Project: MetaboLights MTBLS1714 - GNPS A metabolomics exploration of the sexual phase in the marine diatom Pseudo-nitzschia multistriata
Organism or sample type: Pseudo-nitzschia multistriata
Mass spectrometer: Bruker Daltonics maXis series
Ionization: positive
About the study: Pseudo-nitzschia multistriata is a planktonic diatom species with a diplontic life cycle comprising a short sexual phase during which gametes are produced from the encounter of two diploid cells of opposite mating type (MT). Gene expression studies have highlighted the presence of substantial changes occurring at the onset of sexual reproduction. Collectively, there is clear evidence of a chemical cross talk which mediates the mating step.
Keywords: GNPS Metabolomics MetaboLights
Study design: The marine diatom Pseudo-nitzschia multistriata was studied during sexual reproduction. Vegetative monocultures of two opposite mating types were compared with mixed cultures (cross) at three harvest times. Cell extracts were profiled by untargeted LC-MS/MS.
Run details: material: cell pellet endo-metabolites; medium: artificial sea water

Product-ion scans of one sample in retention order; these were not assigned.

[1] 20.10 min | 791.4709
# M/Z,Abund
391.318,8
563.463,11
791.470,999

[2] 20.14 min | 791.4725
# M/Z,Abund
563.464,38
564.468,18
791.471,999

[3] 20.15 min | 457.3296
# M/Z,Abund
455.372,69
457.329,999

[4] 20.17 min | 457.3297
# M/Z,Abund
455.370,140
457.330,999

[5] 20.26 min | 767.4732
# M/Z,Abund
102.092,32
113.096,49
226.952,75
368.353,27
733.608,106
734.612,34
765.455,104
767.471,999

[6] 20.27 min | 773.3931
# M/Z,Abund
90.977,61
226.952,133
409.175,146
410.179,51
455.137,114
661.305,174
662.307,74
733.608,64
773.392,999

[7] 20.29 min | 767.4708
# M/Z,Abund
102.092,25
113.096,31
226.952,68
733.608,57
765.455,30
767.471,999

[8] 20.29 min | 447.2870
# M/Z,Abund
445.365,481
447.287,999

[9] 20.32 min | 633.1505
# M/Z,Abund
90.977,21
158.965,18
226.952,127
633.150,999

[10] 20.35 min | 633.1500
# M/Z,Abund
90.977,22
226.951,93
291.196,16
633.150,999

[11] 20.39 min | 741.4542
# M/Z,Abund
195.003,58
489.247,36
490.249,18
491.261,34
739.495,43
741.455,999

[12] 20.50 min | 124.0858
# M/Z,Abund
83.060,67
106.066,41
122.096,360
124.087,999
